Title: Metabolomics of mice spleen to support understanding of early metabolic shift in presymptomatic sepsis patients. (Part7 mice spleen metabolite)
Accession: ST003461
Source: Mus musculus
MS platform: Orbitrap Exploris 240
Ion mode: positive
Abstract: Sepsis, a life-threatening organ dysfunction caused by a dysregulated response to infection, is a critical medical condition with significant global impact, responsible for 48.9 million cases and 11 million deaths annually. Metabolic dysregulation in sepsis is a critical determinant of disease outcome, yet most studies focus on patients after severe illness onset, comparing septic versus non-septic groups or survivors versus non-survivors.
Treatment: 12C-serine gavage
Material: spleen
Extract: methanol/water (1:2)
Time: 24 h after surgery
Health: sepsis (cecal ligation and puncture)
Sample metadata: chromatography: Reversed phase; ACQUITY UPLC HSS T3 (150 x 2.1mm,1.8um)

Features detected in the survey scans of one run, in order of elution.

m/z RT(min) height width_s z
820.231 5.44 1.1e6 3 2
298.115 5.44 9.9e5 3 -
546.987 5.44 7.9e5 3 3
656.387 5.44 7.2e5 3 -
656.587 5.44 7.2e5 3 -
819.980 5.44 6.8e5 3 2
393.250 5.44 6.8e5 3 -
495.286 5.44 6.6e5 3 2
706.824 5.44 5.5e5 3 -
583.284 5.44 5.0e5 3 -
349.659 5.44 4.8e5 2 -
732.228 5.44 4.8e5 3 -
337.080 5.44 4.6e5 3 -
656.187 5.44 4.0e5 3 -
706.222 5.44 4.0e5 3 1
656.788 5.44 3.9e5 3 -
388.256 5.44 3.8e5 3 -
732.028 5.44 3.7e5 4 -
235.111 5.44 3.5e5 3 -
292.145 5.44 3.0e5 3 -
503.228 5.44 2.7e5 3 -
882.777 5.44 2.6e5 3 -
883.027 5.44 2.4e5 3 -
241.118 5.45 1.1e6 3 -
391.201 5.45 9.0e5 3 -
606.862 5.45 6.1e5 3 -
253.106 5.45 6.1e5 3 -
274.091 5.45 5.9e5 3 -
318.202 5.45 5.7e5 7 -
727.832 5.45 5.0e5 3 -
728.233 5.45 4.1e5 3 -
259.129 5.45 4.0e5 3 -
488.734 5.45 3.1e5 3 -
88.112 5.45 3.1e5 3 -
263.139 5.45 2.6e5 3 -
347.193 5.45 2.5e5 3 -
732.630 5.45 2.5e5 3 -
338.171 5.46 2.4e6 3 1
465.292 5.46 1.6e6 3 2
360.701 5.46 1.6e6 3 1
288.203 5.46 1.0e6 3 -
728.033 5.46 6.2e5 3 -
606.694 5.46 4.8e5 3 3
393.723 5.46 4.6e5 3 2
359.228 5.46 3.9e5 2 -
444.918 5.46 3.6e5 3 3
512.651 5.46 3.6e5 3 3
453.246 5.46 3.6e5 3 -
606.527 5.46 3.1e5 3 2
607.196 5.46 2.8e5 4 -
493.644 5.47 1.2e6 3 3
620.011 5.47 5.8e5 3 3
553.814 5.47 3.9e5 4 2
369.545 5.47 2.7e5 3 3
148.060 5.47 2.5e5 4 -
340.198 5.48 7.8e5 5 -
401.287 5.48 6.2e5 3 -
137.046 5.48 3.2e5 3 -
481.936 5.48 3.0e5 3 3
274.165 5.48 2.5e5 3 -
320.175 5.49 1.9e6 3 -
418.266 5.49 1.2e6 3 1
581.803 5.49 7.1e5 3 -
252.159 5.49 6.1e5 6 -
472.949 5.49 5.9e5 4 3
581.552 5.49 4.9e5 3 2
355.198 5.49 4.9e5 4 1
152.057 5.49 3.5e5 3 -
497.525 5.49 3.4e5 3 -
593.354 5.49 3.1e5 3 2
373.705 5.49 3.1e5 3 -
716.422 5.49 2.8e5 4 -
310.140 5.51 1.2e6 3 -
389.690 5.51 1.1e6 4 2
310.174 5.51 9.9e5 3 -
199.144 5.51 9.0e5 3 -
775.068 5.51 7.8e5 3 3
497.794 5.51 6.1e5 3 2
708.920 5.51 6.0e5 3 2
748.042 5.51 5.9e5 4 -
434.279 5.51 5.1e5 4 -
748.242 5.51 4.4e5 3 -
662.697 5.51 3.9e5 3 -
778.372 5.51 3.8e5 3 -
935.051 5.51 3.6e5 3 -
354.115 5.51 3.4e5 3 -
644.301 5.51 3.1e5 3 -
497.274 5.51 2.9e5 4 -
530.954 5.51 2.8e5 3 -
567.678 5.51 2.8e5 3 3
157.110 5.52 1.3e6 3 -
196.118 5.52 1.2e6 3 -
402.271 5.52 9.7e5 3 -
563.005 5.52 8.3e5 3 3
640.378 5.52 7.7e5 3 2
156.104 5.52 5.5e5 3 -
137.087 5.52 5.1e5 3 -
387.272 5.52 4.6e5 3 -
303.166 5.52 4.2e5 5 -
690.883 5.52 4.2e5 3 2
788.458 5.52 3.8e5 3 -
357.250 5.52 3.8e5 7 -
401.185 5.52 3.7e5 3 -
748.443 5.52 3.6e5 3 -
325.148 5.52 3.6e5 3 -
788.207 5.52 3.3e5 3 -
290.171 5.52 3.3e5 4 -
175.134 5.52 3.1e5 3 -
138.093 5.52 3.1e5 3 -
934.799 5.52 2.9e5 3 -
570.667 5.52 2.7e5 3 -
322.653 5.52 2.5e5 3 -
460.924 5.52 2.4e5 3 -
104.053 5.53 2.3e6 3 -
485.188 5.53 2.3e6 3 -
81.033 5.53 1.2e6 3 -
232.154 5.53 1.1e6 3 -
281.053 5.53 1.1e6 3 -
117.055 5.53 8.2e5 3 -
359.241 5.53 7.2e5 3 -
99.044 5.53 6.0e5 3 -
296.194 5.53 4.4e5 3 -
126.118 5.53 4.2e5 3 -
359.228 5.53 3.1e5 3 -
286.176 5.53 3.0e5 5 -
556.346 5.53 2.8e5 4 -
509.315 5.54 7.3e5 3 3
276.155 5.54 6.1e5 4 -
298.137 5.54 4.4e5 3 -
689.347 5.54 4.3e5 3 1
710.425 5.54 3.7e5 3 -
682.389 5.54 3.0e5 3 -
187.108 5.54 2.9e5 3 -
710.626 5.54 2.8e5 3 -
887.780 5.54 2.7e5 3 -
385.208 5.54 2.4e5 4 -
260.160 5.55 2.1e6 3 -
251.106 5.55 1.9e6 3 -
134.081 5.55 1.5e6 3 -
171.113 5.55 1.3e6 3 -
227.139 5.55 1.2e6 3 -
255.132 5.55 9.6e5 2 -
474.304 5.55 8.5e5 3 -
389.251 5.55 6.6e5 3 -
268.127 5.55 6.1e5 4 -
282.143 5.55 6.1e5 3 -
403.230 5.55 5.0e5 3 -
209.102 5.55 3.2e5 4 -
330.166 5.55 2.6e5 3 -
100.076 5.55 2.5e5 15 -
565.675 5.56 1.3e6 3 3
421.256 5.56 1.1e6 3 -
157.097 5.56 6.7e5 3 -
353.216 5.56 5.1e5 3 -
317.182 5.56 4.9e5 3 -
634.336 5.56 4.8e5 3 2
512.775 5.56 4.4e5 3 -
392.552 5.56 3.3e5 3 -
676.721 5.56 2.8e5 3 -
188.068 5.57 2.3e6 3 -
149.060 5.57 2.1e6 3 -
697.326 5.57 1.8e6 3 -
349.167 5.57 1.7e6 3 2
350.184 5.57 1.3e6 3 2
566.654 5.57 1.3e6 3 3
131.049 5.57 1.2e6 3 -
266.011 5.57 1.2e6 4 -
246.145 5.57 1.1e6 4 1
406.680 5.57 1.1e6 3 -
550.163 5.57 1.1e6 3 1
385.085 5.57 9.3e5 3 -
373.208 5.57 8.6e5 3 1
103.054 5.57 6.2e5 3 -
485.308 5.57 6.1e5 3 -
405.228 5.57 5.9e5 3 -
714.235 5.57 3.3e5 3 -
549.155 5.57 3.2e5 3 -
86.161 5.57 3.2e5 2 -
86.183 5.57 3.1e5 2 -
107.049 5.57 2.6e5 3 -
167.083 5.57 2.5e5 3 -
373.256 5.58 1.5e6 3 -
150.058 5.58 1.4e6 3 -
271.109 5.58 1.3e6 3 -
436.256 5.58 1.2e6 3 1
247.111 5.58 1.2e6 19 1
390.214 5.58 8.3e5 3 -
974.552 5.58 4.9e5 3 -
72.081 5.58 4.7e5 4 -
819.245 5.58 4.3e5 3 -
819.045 5.58 3.8e5 2 -
639.383 5.58 3.7e5 3 -
361.209 5.58 3.5e5 3 -
780.445 5.58 3.1e5 4 -
972.810 5.58 3.0e5 4 2
819.647 5.58 2.8e5 3 -
646.540 5.59 1.6e6 3 -
646.373 5.59 1.2e6 3 3
778.249 5.59 8.9e5 3 -
780.042 5.59 8.3e5 4 -
